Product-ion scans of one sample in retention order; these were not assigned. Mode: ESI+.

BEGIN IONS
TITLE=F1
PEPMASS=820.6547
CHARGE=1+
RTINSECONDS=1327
762.6597 100
761.6937 40
635.4771 16
679.8484 9
184.0756 7
760.5693 6
802.7032 5
678.9399 4
777.6569 2
763.4974 1
637.7228 1
776.6393 1
759.0576 1
633.7362 1
END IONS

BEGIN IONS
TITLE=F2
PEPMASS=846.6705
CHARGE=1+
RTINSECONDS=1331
788.5950 100
661.6970 22
184.0181 20
705.6266 6
578.4954 4
786.6528 3
660.9578 3
684.7446 3
683.9438 2
789.2273 1
END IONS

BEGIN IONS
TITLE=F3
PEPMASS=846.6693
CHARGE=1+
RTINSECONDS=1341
661.6603 100
705.5933 19
788.6686 17
662.3593 3
786.6788 1
END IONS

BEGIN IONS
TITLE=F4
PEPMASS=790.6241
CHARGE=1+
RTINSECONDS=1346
184.0739 100
185.0775 20
186.0782 6
125.0002 2
506.2620 2
167.9803 2
441.2391 1
END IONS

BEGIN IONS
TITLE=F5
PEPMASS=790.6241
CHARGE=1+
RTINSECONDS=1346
184.0565 100
185.0328 21
506.4257 7
747.6277 5
186.0791 5
746.6721 4
441.3246 4
508.3826 3
505.7011 1
525.4713 1
484.4099 1
END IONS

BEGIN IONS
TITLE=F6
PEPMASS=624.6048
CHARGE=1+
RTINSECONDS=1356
566.6276 100
548.6866 66
297.2651 44
607.5414 27
356.4069 25
340.3678 19
568.6783 18
606.6944 17
367.3266 16
328.3474 15
539.5885 14
313.3030 12
342.3940 12
550.4797 12
326.3843 12
358.6537 12
605.8397 11
357.4240 11
567.5670 10
331.2457 10
581.1349 10
252.2763 9
360.0529 9
594.7292 8
253.2116 8
298.3404 8
417.2892 8
207.0702 7
622.9032 7
537.6069 7
563.4328 7
491.4060 7
330.2667 6
505.5948 5
547.2581 5
490.2747 5
END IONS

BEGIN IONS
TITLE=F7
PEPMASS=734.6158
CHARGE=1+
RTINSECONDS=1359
593.6161 100
636.6741 19
184.0630 15
537.6888 7
555.5953 6
494.4312 5
614.7009 4
493.4426 2
554.6257 2
465.3912 2
466.3315 2
313.3524 1
END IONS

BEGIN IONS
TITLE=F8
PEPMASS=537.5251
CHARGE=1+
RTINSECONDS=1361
281.2877 100
297.3386 31
225.2446 31
263.3203 24
141.1772 19
155.1977 13
239.2536 11
113.1330 9
123.1433 8
257.3191 7
282.2996 7
125.1233 7
183.2274 6
519.8364 6
280.0025 3
137.1376 3
518.6592 3
467.1388 2
225.8506 2
297.9878 2
504.4104 2
187.1370 2
327.7623 2
397.3984 1
END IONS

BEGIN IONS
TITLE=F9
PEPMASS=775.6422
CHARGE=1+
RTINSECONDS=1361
634.6501 100
651.6605 49
717.5753 45
184.1030 35
677.6968 35
650.6957 27
733.6841 19
632.7999 17
633.9583 14
716.5350 13
775.6461 10
635.8271 9
715.1351 8
732.6469 7
386.3255 6
185.1173 6
757.8445 5
652.6464 5
511.3563 4
758.6439 4
731.5802 4
739.5725 4
379.3163 4
606.9169 3
396.4277 3
491.5039 3
576.4421 3
313.3699 3
463.3917 2
259.1761 2
678.4993 2
613.3876 2
186.0624 2
505.1198 2
477.1803 2
492.3917 2
END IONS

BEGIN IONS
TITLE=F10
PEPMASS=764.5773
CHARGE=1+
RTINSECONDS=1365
262.2536 100
184.0738 23
164.0087 18
721.5157 18
280.2640 11
250.2535 11
120.9664 11
623.5380 7
264.2693 6
185.0774 5
601.5559 5
279.2689 4
481.2695 4
586.5924 4
602.5876 4
584.5781 3
145.9982 3
95.0857 3
340.3575 2
109.1014 2
572.5766 2
186.0780 2
262.2741 2
135.1174 2
121.1018 2
97.1016 2
262.2127 2
97.0650 1
262.3020 1
93.0699 1
266.2846 1
107.0863 1
442.3150 1
639.5903 1
END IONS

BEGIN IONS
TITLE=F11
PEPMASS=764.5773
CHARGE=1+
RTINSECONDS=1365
721.6007 100
584.6680 79
262.2717 58
602.6412 34
586.6252 13
720.9026 11
184.0492 9
623.6505 8
584.0346 7
386.2827 4
601.6982 4
572.5883 4
641.7161 3
746.7721 3
639.6323 3
164.0541 3
603.5804 2
280.2979 2
185.1067 2
640.8699 2
746.0813 2
442.3436 1
481.3499 1
499.3751 1
677.3654 1
485.3309 1
245.2811 1
END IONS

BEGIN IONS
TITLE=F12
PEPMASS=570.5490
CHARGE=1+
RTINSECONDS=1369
272.2851 100
225.1679 55
299.2358 31
254.2777 25
328.3088 13
135.0273 11
149.0867 8
271.3372 8
496.4981 8
137.0805 6
121.1054 6
151.0951 5
207.1597 5
158.1648 5
172.2069 4
163.1937 4
125.0547 3
253.2807 3
552.5090 2
144.1060 2
283.2754 2
327.3813 2
514.4550 2
153.1265 2
177.1899 1
310.3867 1
139.1519 1
150.1339 1
346.3921 1
281.0976 1
223.0854 1
136.0643 1
297.3110 1
157.1502 1
END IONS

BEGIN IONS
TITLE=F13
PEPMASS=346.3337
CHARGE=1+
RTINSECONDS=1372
272.3190 100
254.2904 52
135.0863 27
121.0891 21
271.3409 16
97.0691 10
149.1436 10
81.1072 9
98.1017 7
163.1566 6
109.1269 6
111.0993 5
125.0700 5
99.1356 4
139.1060 4
82.1163 4
101.1162 3
153.2010 3
107.1187 3
252.2762 3
144.1543 3
122.1039 3
79.0723 3
164.2158 3
137.1609 2
130.1435 2
181.2124 2
123.1371 2
142.1443 2
END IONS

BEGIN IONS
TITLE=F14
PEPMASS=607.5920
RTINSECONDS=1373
551.4267 100
572.5981 95
590.6361 65
300.2802 50
347.3612 37
348.3919 32
299.3397 26
301.3435 23
537.3930 22
589.9688 17
346.3659 14
495.2762 13
550.7659 10
342.3614 10
571.6470 10
588.9237 9
341.3626 8
552.3730 4
515.4798 3
570.6326 3
265.2578 3
343.3265 2
573.4218 2
268.3283 2
502.7037 2
496.0469 1
324.8308 1
266.3008 1
271.2178 1
562.5663 1
546.6933 1
440.5181 1
291.2471 1
586.8500 1
END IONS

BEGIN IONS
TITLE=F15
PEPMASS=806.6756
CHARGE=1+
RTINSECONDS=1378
392.3091 100
415.3240 59
788.6525 21
421.3550 19
420.3530 17
422.3577 12
418.3146 9
665.7378 9
497.3137 8
385.2172 6
386.3840 4
748.7268 4
387.3307 4
551.5152 4
294.3414 3
389.3785 3
390.3206 2
446.3557 2
763.5858 2
665.0039 2
770.6807 1
523.2590 1
622.0348 1
466.4050 1
END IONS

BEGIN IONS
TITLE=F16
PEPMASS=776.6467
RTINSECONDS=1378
184.0738 100
185.0773 21
733.5159 12
186.0780 7
164.0088 5
635.5389 4
120.9664 2
465.2384 2
613.5579 1
184.0486 1
END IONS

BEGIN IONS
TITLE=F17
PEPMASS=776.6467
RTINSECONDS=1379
184.0553 100
733.5309 93
185.0317 20
635.5710 13
414.3099 8
653.6051 6
186.0285 5
483.3084 4
465.2655 2
613.6824 1
END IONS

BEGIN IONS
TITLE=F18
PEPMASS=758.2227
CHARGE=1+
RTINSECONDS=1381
299.0623 100
359.0291 78
149.0452 47
415.0374 43
355.0705 37
281.0516 35
225.0435 31
221.0848 28
239.0954 27
167.0558 26
344.9771 21
341.0183 20
184.0737 18
285.0099 15
429.0891 13
91.0575 11
475.0045 6
223.0640 4
418.9949 3
400.9858 3
503.1074 3
326.9659 3
460.9503 3
295.1036 2
146.9821 1
324.9865 1
147.0661 1
267.0011 1
164.0083 1
227.0222 1
END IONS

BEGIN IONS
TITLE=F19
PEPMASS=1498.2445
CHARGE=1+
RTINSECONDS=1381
749.7245 100
748.6913 58
750.7386 51
763.7216 14
762.7802 11
932.8483 9
764.7054 8
931.5979 6
933.7572 6
1438.8883 3
834.8933 2
1439.5634 2
END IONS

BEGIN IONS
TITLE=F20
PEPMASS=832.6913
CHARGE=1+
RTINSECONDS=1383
418.3445 100
691.7020 77
647.7709 70
774.6935 59
415.3412 47
773.7069 27
492.4973 19
789.6758 15
772.7961 15
788.6464 15
690.7471 13
523.2769 13
814.7900 12
731.6628 12
565.6288 9
184.0844 8
633.6738 8
775.9321 8
493.7490 8
551.6218 8
814.1415 7
447.4478 5
692.6606 5
311.2966 5
538.4988 5
446.4970 4
448.2708 4
590.5777 4
390.4526 3
648.4373 3
494.5284 3
495.3581 3
561.7011 3
791.2105 3
797.8882 3
658.7084 3
END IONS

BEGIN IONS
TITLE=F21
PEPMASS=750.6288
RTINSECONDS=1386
184.0737 100
185.0773 27
186.0781 11
750.6306 5
184.0975 2
END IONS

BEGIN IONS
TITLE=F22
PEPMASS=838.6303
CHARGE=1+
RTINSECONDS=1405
146.9822 100
655.5608 52
654.6086 42
633.5831 40
779.5558 18
778.6014 17
653.6053 13
838.6315 7
467.2548 4
652.6022 3
777.5971 2
265.2528 2
497.3019 2
95.0857 1
184.0737 1
614.6151 1
97.1015 1
END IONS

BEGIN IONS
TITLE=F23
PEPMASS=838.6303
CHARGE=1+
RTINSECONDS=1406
779.8615 100
778.8332 42
655.6442 14
777.8881 8
654.7400 2
END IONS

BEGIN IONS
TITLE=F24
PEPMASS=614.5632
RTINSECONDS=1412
579.5883 100
614.5626 56
597.5762 56
340.3955 28
314.3091 27
313.3857 21
596.6822 17
315.3543 10
577.9000 7
595.4841 6
447.4389 4
415.5047 4
523.6125 3
584.5699 3
373.1923 2
496.4527 2
591.4791 2
355.4266 1
257.2584 1
493.5663 1
343.9280 1
546.8261 1
197.2315 1
142.1816 1
537.8373 1
397.2677 1
234.1536 1
284.3517 1
END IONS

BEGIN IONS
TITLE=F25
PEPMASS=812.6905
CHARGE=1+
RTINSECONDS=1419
184.0735 100
207.9982 23
265.2722 14
264.2668 12
146.9815 12
753.5732 10
671.5931 6
120.9660 6
736.6196 5
190.8265 4
754.9883 4
171.9456 4
281.7664 4
386.2127 4
757.4971 4
308.2598 4
702.9915 4
306.0490 4
414.7987 4
517.6198 4
273.9795 4
109.1321 3
93.0705 3
100.9339 3
END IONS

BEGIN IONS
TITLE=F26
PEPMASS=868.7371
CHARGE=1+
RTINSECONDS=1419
792.7299 100
868.7278 40
810.7589 36
630.6494 17
184.0573 17
810.0557 14
648.7343 8
528.3066 6
661.8910 3
809.0455 3
781.8143 2
825.6468 2
564.5250 2
811.5564 2
463.3137 2
208.1215 2
612.8021 1
683.7340 1
770.8552 1
506.3781 1
END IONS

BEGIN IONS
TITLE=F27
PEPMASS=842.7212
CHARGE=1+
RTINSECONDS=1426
766.6326 100
784.6566 34
184.0130 29
604.5725 18
783.7927 11
622.5173 9
799.7393 7
782.6705 5
657.6839 3
785.4105 2
786.6120 2
806.7521 1
586.7556 1
823.6045 1
825.7335 1
767.4857 1
800.6917 1
END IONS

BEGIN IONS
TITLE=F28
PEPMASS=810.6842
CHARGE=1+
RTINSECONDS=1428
146.9823 100
627.6022 67
751.5765 61
184.0738 47
626.5883 33
164.0088 24
605.5699 22
647.5991 20
669.5809 16
750.5833 14
120.9667 14
207.9989 12
262.2543 12
418.3401 11
419.3429 9
133.0861 8
417.3395 6
185.0769 6
291.2330 5
95.0862 5
767.5648 5
587.6021 5
264.2680 5
135.1172 4
603.5371 4
265.2524 4
247.2064 3
124.0664 2
725.1434 2
412.1343 2
518.1543 2
526.8085 2
664.5912 2
220.1327 2
501.8348 2
139.8300 2
END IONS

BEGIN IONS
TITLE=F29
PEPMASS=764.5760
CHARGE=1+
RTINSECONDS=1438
640.6019 100
146.9822 40
600.6091 4
184.0732 3
618.6229 2
335.3314 2
640.4125 1
640.4423 1
97.1014 1
121.1015 1
END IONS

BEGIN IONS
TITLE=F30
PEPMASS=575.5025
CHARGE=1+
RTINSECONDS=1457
557.6280 100
237.1995 83
319.2840 42
247.2489 42
263.3310 37
320.3631 33
556.6537 28
121.1390 25
323.1740 24
134.9661 23
501.5078 22
149.1555 20
238.2930 18
264.3316 17
219.2278 17
439.2200 15
123.1013 14
515.5925 11
311.0382 11
341.1917 10
235.1347 10
312.3349 10
295.2675 10
137.0738 10
220.2083 10
339.3311 9
487.9204 9
518.1857 9
543.4116 9
335.3620 9
529.6745 9
517.3458 9
531.4034 8
500.5800 8
175.1116 8
415.2928 7
END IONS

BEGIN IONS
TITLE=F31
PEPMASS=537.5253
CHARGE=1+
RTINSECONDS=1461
281.2378 100
225.1324 55
297.2333 50
263.2778 45
141.0450 42
155.1221 29
127.1136 28
239.1779 23
169.1999 18
99.0113 16
113.1403 15
183.1597 12
257.2909 10
137.0933 10
123.1415 9
151.1155 7
207.2222 5
179.1421 5
125.1338 4
165.1595 4
253.3039 3
221.2139 3
299.1922 2
309.3422 2
519.9184 2
197.2286 2
295.3148 2
467.3564 2
518.9639 1
282.3152 1
503.5062 1
386.8788 1
END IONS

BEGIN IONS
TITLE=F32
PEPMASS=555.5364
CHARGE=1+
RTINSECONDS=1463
537.4893 100
313.2977 32
268.2278 13
295.7148 9
538.4379 5
156.0518 4
341.2758 3
469.8954 3
497.3857 3
347.2808 3
139.1400 3
342.4195 2
287.1282 1
END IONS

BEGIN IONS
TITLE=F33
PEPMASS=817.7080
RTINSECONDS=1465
184.0029 100
798.6351 24
185.0184 17
799.7083 10
186.0462 4
END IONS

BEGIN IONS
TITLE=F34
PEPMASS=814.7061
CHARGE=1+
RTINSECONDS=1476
184.0738 100
264.2682 25
265.2725 20
185.0779 9
283.2838 7
266.2765 7
451.9727 5
499.1913 5
132.8525 5
621.8830 5
654.6810 5
533.2458 5
478.0778 4
580.5806 4
341.3008 4
516.3267 4
468.4703 4
147.0421 4
568.3789 4
439.3115 4
182.9543 4
218.7761 4
204.0078 4
145.1235 3
END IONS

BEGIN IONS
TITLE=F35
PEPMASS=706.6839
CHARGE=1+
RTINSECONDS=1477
630.8661 100
648.5964 48
184.1601 40
580.4577 30
675.9325 23
589.3011 16
649.6129 15
613.6060 14
565.7765 13
650.8901 13
442.2455 13
564.4897 12
688.7811 12
624.6725 12
603.8026 12
643.7577 11
586.6863 10
555.5893 10
559.8621 9
450.2460 7
670.7607 7
467.2717 7
614.6749 6
563.8197 6
453.4408 6
646.7195 5
436.4550 4
689.9080 4
575.5034 4
168.0935 3
631.5377 3
449.4020 2
339.3224 2
341.3671 1
END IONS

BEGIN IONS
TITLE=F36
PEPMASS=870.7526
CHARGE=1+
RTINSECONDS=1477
794.6849 100
812.6686 33
632.7020 15
184.0643 12
650.5901 6
811.4999 6
870.7421 4
813.7922 2
814.8312 1
END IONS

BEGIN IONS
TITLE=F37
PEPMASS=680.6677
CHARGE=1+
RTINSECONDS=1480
604.5758 100
622.4794 98
662.6452 77
663.4886 71
330.3798 25
449.2414 19
429.3419 18
526.3990 17
327.3635 14
644.6935 13
310.2590 11
397.3481 10
609.6876 10
497.3973 10
561.2509 10
624.8549 10
648.6260 10
623.5751 9
293.2385 8
506.4058 8
329.3313 8
476.5462 7
579.3742 6
518.6221 6
597.2409 6
594.7205 6
312.2680 6
545.4120 6
620.7869 5
433.1701 5
395.4133 5
661.7670 5
358.4415 5
396.2918 4
383.3755 4
626.1641 4
END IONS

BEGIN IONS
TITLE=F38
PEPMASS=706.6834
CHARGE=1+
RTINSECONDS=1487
184.0735 100
453.2231 6
488.5454 4
580.3685 4
404.3212 4
342.6951 4
223.0300 4
118.0969 4
207.8921 4
208.1515 4
175.9662 4
303.7369 4
157.9020 4
206.1741 4
322.2268 4
216.9047 4
316.7834 4
END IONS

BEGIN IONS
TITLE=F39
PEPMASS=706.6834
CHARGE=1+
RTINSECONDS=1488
184.1546 100
580.6245 80
579.8695 47
648.6699 46
688.7367 38
630.7228 36
646.6631 17
689.7449 17
535.4103 13
674.8973 11
616.4007 11
393.4590 11
552.4376 10
360.6721 10
423.8508 10
450.4607 10
619.4615 9
650.7054 9
565.7690 9
608.7701 9
607.5803 8
682.3429 8
147.0708 8
631.6813 7
670.7782 7
501.5242 6
466.6771 6
676.8230 6
577.6975 6
143.1673 6
308.3524 6
600.6392 6
186.1089 6
521.5714 6
635.0961 6
686.9382 6
END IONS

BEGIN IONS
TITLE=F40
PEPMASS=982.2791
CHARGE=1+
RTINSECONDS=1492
359.0268 100
239.0956 77
355.0688 65
299.0633 60
225.0435 53
301.0612 52
356.0723 51
149.0452 47
184.0776 46
360.0293 43
652.6157 36
167.0552 30
415.0359 29
256.1429 29
221.0851 28
300.0659 28
768.3864 27
270.8301 27
240.0970 27
291.2658 26
817.1172 26
308.9154 26
102.0481 26
136.9839 25
764.4654 25
146.0102 25
911.6793 24
281.0513 24
175.9653 24
299.3148 24
759.6780 23
634.2854 23
505.9087 23
568.3099 22
341.0196 22
127.8733 21
END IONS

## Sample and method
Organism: Homo sapiens
Acquired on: LTQ Orbitrap Velos
Study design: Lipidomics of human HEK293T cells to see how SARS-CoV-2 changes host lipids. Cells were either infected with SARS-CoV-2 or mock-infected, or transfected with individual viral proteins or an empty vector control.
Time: 48 h
Material: cells
Strain: HEK293T
Treatment: viral protein NSP4 plasmid
Data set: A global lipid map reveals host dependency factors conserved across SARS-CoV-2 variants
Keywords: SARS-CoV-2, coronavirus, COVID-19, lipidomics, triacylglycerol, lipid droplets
